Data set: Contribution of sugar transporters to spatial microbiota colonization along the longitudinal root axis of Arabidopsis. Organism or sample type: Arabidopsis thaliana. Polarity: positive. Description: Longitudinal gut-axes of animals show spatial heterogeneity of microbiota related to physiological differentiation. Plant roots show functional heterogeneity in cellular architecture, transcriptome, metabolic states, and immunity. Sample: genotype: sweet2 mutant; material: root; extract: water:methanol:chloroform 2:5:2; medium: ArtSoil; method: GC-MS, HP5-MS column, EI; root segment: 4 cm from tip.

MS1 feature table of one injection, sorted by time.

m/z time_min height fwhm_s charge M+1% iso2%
417.0 23.69 1.1e3 4 - - -
297.0 23.69 2.0e3 3 1 33 -
398.9 23.69 1.2e3 4 - - -
206.1 23.70 1.4e3 2 - - -
503.1 23.70 5.0e3 2 1 48 -
431.1 23.70 4.4e3 2 1 31 -
296.0 23.70 2.9e3 2 - - -
505.1 23.70 1.9e3 2 1 39 -
145.0 23.70 1.5e3 4 - - -
416.0 23.70 1.4e3 2 - - -
295.1 23.70 7.6e3 3 - - -
415.0 23.70 2.7e3 3 - - -
401.0 23.70 2.4e3 3 1 41 -
369.1 23.71 4.0e3 3 - - -
370.1 23.71 1.8e3 2 - - -
279.0 23.71 1.6e3 3 - - -
339.0 23.71 1.2e3 3 - - -
285.0 23.71 1.2e3 3 - - -
371.1 23.71 1.2e3 2 - - -
158.1 23.72 1.1e3 2 - - -
158.0 23.79 1.0e3 2 - - -
134.0 23.91 3.2e3 3 - - -
99.1 23.91 2.3e3 3 - - -
172.0 23.91 1.5e3 2 - - -
176.0 23.91 1.4e3 3 - - -
180.0 23.91 1.0e3 3 - - -
109.1 23.92 7.7e3 3 - - -
155.0 23.92 4.1e3 2 - - -
106.0 23.92 3.0e3 2 - - -
122.0 23.92 2.6e3 2 - - -
108.0 23.92 2.6e3 3 - - -
179.0 23.92 2.3e3 14 - - -
187.1 23.92 2.2e3 2 - - -
169.1 23.92 2.1e3 2 - - -
241.1 23.92 1.8e3 2 - - -
181.0 23.92 1.8e3 3 - - -
118.0 23.92 1.8e3 3 - - -
150.0 23.92 1.7e3 5 - - -
178.0 23.92 1.6e3 3 - - -
216.1 23.92 1.3e3 3 - - -
128.0 23.92 1.2e3 3 - - -
330.0 23.92 1.1e3 2 - - -
72.0 23.92 1.1e3 4 - - -
285.0 23.92 1.1e3 4 - - -
484.4 23.92 1.1e3 2 - - -
167.0 23.92 1.0e3 3 - - -
159.1 23.92 9.0e3 2 - - -
105.1 23.92 9.0e3 2 - - -
163.1 23.92 7.6e3 3 1 21 -
275.2 23.92 7.3e3 2 1 24 5
143.0 23.92 6.8e3 2 - - -
85.1 23.92 6.8e3 2 1 12 -
130.1 23.92 6.7e3 2 - - -
120.0 23.92 6.7e3 2 - - -
213.1 23.92 6.0e3 2 - - -
173.1 23.92 5.1e3 2 - - -
83.1 23.92 5.0e3 3 - - -
146.1 23.92 4.5e3 3 - - -
117.0 23.92 4.4e3 3 - - -
329.1 23.92 4.2e3 3 1 26 -
157.1 23.92 3.8e3 2 - - -
215.1 23.92 3.7e3 2 - - -
189.1 23.92 3.6e3 2 - - -
165.0 23.92 3.5e3 4 - - -
132.0 23.92 3.3e3 3 - - -
125.0 23.92 3.2e3 2 - - -
259.2 23.92 2.8e3 2 1 24 -
151.1 23.92 2.4e3 3 - - -
287.2 23.92 1.8e3 2 - - -
141.1 23.92 1.7e3 3 - - -
273.2 23.92 1.7e3 2 - - -
368.3 23.92 1.7e3 2 - - -
228.1 23.92 1.7e3 2 - - -
231.1 23.92 1.7e3 3 - - -
235.1 23.92 1.6e3 2 - - -
234.2 23.92 1.6e3 2 - - -
92.0 23.92 1.6e3 3 - - -
233.1 23.92 1.5e3 2 - - -
194.0 23.92 1.5e3 11 - - -
101.0 23.92 1.5e3 3 - - -
183.0 23.92 1.4e3 3 - - -
196.0 23.92 1.4e3 3 - - -
104.0 23.92 1.2e3 5 - - -
367.3 23.92 1.2e3 2 - - -
69.0 23.92 8.1e3 3 - - -
93.0 23.92 6.7e3 2 - - -
71.1 23.92 6.6e3 3 - - -
160.1 23.92 6.5e3 2 - - -
91.1 23.92 6.0e3 3 - - -
123.1 23.92 5.1e3 2 - - -
471.4 23.92 4.4e3 2 1 44 15
203.1 23.92 4.1e3 2 - - -
67.0 23.92 4.1e3 3 - - -
175.1 23.92 4.1e3 2 - - -
201.1 23.92 3.4e3 2 1 24 -
157.0 23.92 3.1e3 3 - - -
158.0 23.92 3.0e3 2 - - -
261.2 23.92 2.9e3 2 1 24 18
199.1 23.92 2.8e3 2 - - -
171.1 23.92 2.6e3 2 - - -
247.2 23.92 2.6e3 2 - - -
245.1 23.92 2.5e3 2 1 25 -
185.1 23.92 2.5e3 2 - - -
205.0 23.92 2.4e3 4 - - -
229.2 23.92 2.3e3 2 - - -
144.1 23.92 2.2e3 2 - - -
136.1 23.92 2.2e3 3 - - -
214.1 23.92 2.1e3 2 - - -
94.1 23.92 2.0e3 2 - - -
110.1 23.92 1.9e3 2 - - -
219.1 23.92 1.9e3 2 - - -
139.1 23.92 1.9e3 3 - - -
302.2 23.92 1.7e3 2 - - -
113.0 23.92 1.6e3 3 - - -
274.2 23.92 1.6e3 2 - - -
116.0 23.92 1.4e3 4 - - -
239.0 23.92 1.4e3 9 - - -
153.0 23.92 1.3e3 2 - - -
190.0 23.92 1.3e3 2 - - -
142.0 23.92 1.2e3 2 - - -
345.1 23.92 1.0e3 3 - - -
97.1 23.93 6.1e3 3 - - -
111.1 23.93 5.4e3 2 - - -
137.0 23.93 3.2e3 3 - - -
303.2 23.93 2.9e3 2 1 29 -
162.1 23.93 2.9e3 2 - - -
156.0 23.93 2.5e3 6 - - -
197.0 23.93 2.5e3 4 - - -
174.0 23.93 2.4e3 2 - - -
354.3 23.93 1.8e3 2 - - -
80.0 23.93 1.7e3 5 - - -
227.1 23.93 1.6e3 2 - - -
288.2 23.93 1.5e3 2 - - -
395.3 23.93 1.3e3 2 - - -
82.1 23.93 1.9e3 4 - - -
200.1 23.93 1.3e3 2 - - -
182.1 23.93 1.3e3 3 - - -
124.0 23.93 1.3e3 3 - - -
301.2 23.93 1.1e3 2 - - -
126.0 23.94 1.6e3 75 - - -
144.9 24.14 1.1e3 3 - - -
67.0 24.25 1.3e3 3 - - -
222.0 24.36 2.2e3 10 - - -
206.0 24.36 1.0e3 1 - - -
221.1 24.37 8.0e3 10 - - -
356.0 24.37 3.0e3 11 - - -
295.0 24.37 2.7e3 9 - - -
296.0 24.37 1.2e3 7 - - -
357.0 24.38 1.9e3 10 1 34 -
369.1 24.38 1.7e3 6 - - -
297.0 24.38 1.1e3 10 - - -
429.1 24.39 4.5e3 11 - - -
431.0 24.40 1.4e3 9 - - -
355.1 24.41 6.5e3 11 - - -
503.1 24.42 1.8e3 9 - - -
430.1 24.43 1.9e3 13 - - -
175.0 24.45 1.2e3 7 - - -
126.0 24.58 1.5e3 44 - - -
150.0 24.61 1.2e3 5 - - -
403.0 24.66 1.6e3 8 - - -
356.1 24.67 5.8e3 3 - - -
295.1 24.67 5.5e3 3 - - -
431.1 24.67 3.1e3 3 1 29 18
358.0 24.67 1.0e3 4 - - -
503.1 24.67 3.5e3 3 - - -
369.1 24.67 3.2e3 3 1 37 -
145.0 24.67 1.1e3 3 - - -
416.0 24.67 1.1e3 3 - - -
205.0 24.68 2.1e3 4 - - -
296.0 24.68 2.1e3 3 - - -
504.1 24.68 1.9e3 3 - - -
297.0 24.68 1.7e3 3 - - -
401.0 24.68 1.6e3 4 - - -
271.0 24.68 1.2e3 4 - - -
279.0 24.68 1.1e3 3 - - -
357.1 24.68 3.9e3 3 - - -
415.0 24.68 2.1e3 3 - - -
344.0 24.68 1.0e3 9 - - -
361.1 24.68 4.6e3 3 1 32 17
505.1 24.68 1.4e3 3 - - -
169.0 24.68 1.3e3 4 - - -
95.1 24.70 1.4e3 5 - - -
156.9 24.76 1.2e3 11 - - -
204.0 24.76 2.2e3 9 - - -
361.1 24.77 1.4e3 3 - - -
105.9 24.78 1.1e3 3 - - -
219.0 24.94 2.4e3 4 - - -
113.0 24.94 1.1e3 9 - - -
236.1 24.95 2.8e3 2 - - -
179.0 24.95 3.2e3 3 - - -
488.3 24.95 1.3e3 2 1 40 -
99.0 24.95 1.0e3 10 - - -
238.0 24.95 1.5e3 3 - - -
237.0 24.96 1.2e3 4 - - -
134.1 24.96 1.3e3 1 - - -
111.0 24.98 1.5e3 23 - - -
97.0 25.00 2.5e3 39 - - -
156.0 25.19 1.7e3 13 - - -
158.1 25.24 1.0e3 4 - - -
156.9 25.31 1.0e3 14 - - -
344.0 25.41 1.1e3 3 - - -
145.0 25.46 1.4e3 10 - - -
385.2 25.47 1.7e3 7 1 25 -
129.0 25.48 4.3e3 9 - - -
313.1 25.48 1.5e3 12 1 34 -
156.0 25.49 1.5e3 6 - - -
130.0 25.49 1.2e3 7 - - -
175.0 25.52 1.1e3 23 - - -
157.9 25.54 1.2e3 8 - - -
155.0 25.54 1.1e3 8 - - -
88.9 25.56 1.3e3 17 - - -
156.9 25.56 1.0e3 3 - - -
295.0 25.58 1.1e3 4 - - -
257.0 25.68 1.1e3 10 - - -
89.0 25.68 1.1e3 2 - - -
183.1 25.68 1.3e3 9 - - -
156.0 25.70 1.9e3 28 - - -
96.9 25.76 2.5e3 12 - - -
84.0 25.77 1.1e3 12 - - -
98.0 25.79 1.1e3 10 - - -
296.0 25.83 1.5e3 4 - - -
431.1 25.83 2.2e3 4 - - -
429.1 25.84 7.3e3 4 - - -
279.0 25.84 1.1e3 3 - - -
503.1 25.84 2.7e3 4 - - -
134.0 25.84 1.8e3 32 - - -
297.0 25.84 1.1e3 4 - - -
295.1 25.84 4.5e3 3 - - -
369.1 25.84 2.5e3 3 1 37 -
415.0 25.84 1.8e3 5 - - -
223.0 25.85 2.7e3 4 1 22 -
156.9 25.85 1.1e3 11 - - -
400.9 25.85 1.4e3 3 - - -
206.0 25.85 1.3e3 3 - - -
430.1 25.86 3.3e3 4 - - -
504.1 25.86 1.2e3 4 - - -
103.9 25.86 1.0e3 15 - - -
165.8 25.89 1.1e3 10 - - -
96.9 25.90 2.4e3 10 - - -
132.0 25.91 1.0e3 56 - - -
82.1 25.93 1.1e3 2 - - -
316.2 25.94 4.8e3 3 - - -
175.1 25.94 3.1e3 5 - - -
96.9 25.95 2.4e3 7 - - -
125.9 25.99 1.2e3 9 - - -
155.9 26.06 1.5e3 3 - - -
126.0 26.14 1.4e3 1 - - -
158.0 26.14 1.1e3 17 - - -
96.9 26.19 2.6e3 36 - - -
66.1 26.20 1.9e3 2 - - -
313.0 26.23 1.3e3 22 - - -
156.0 26.31 1.2e3 1 - - -
149.9 26.33 1.1e3 9 - - -
97.0 26.39 2.1e3 2 - - -
157.9 26.40 1.3e3 3 - - -
156.0 26.52 1.9e3 27 - - -
158.0 26.59 1.0e3 13 - - -
86.9 26.68 1.2e3 10 - - -
183.1 26.68 1.9e3 3 - - -
156.0 26.82 1.6e3 13 - - -
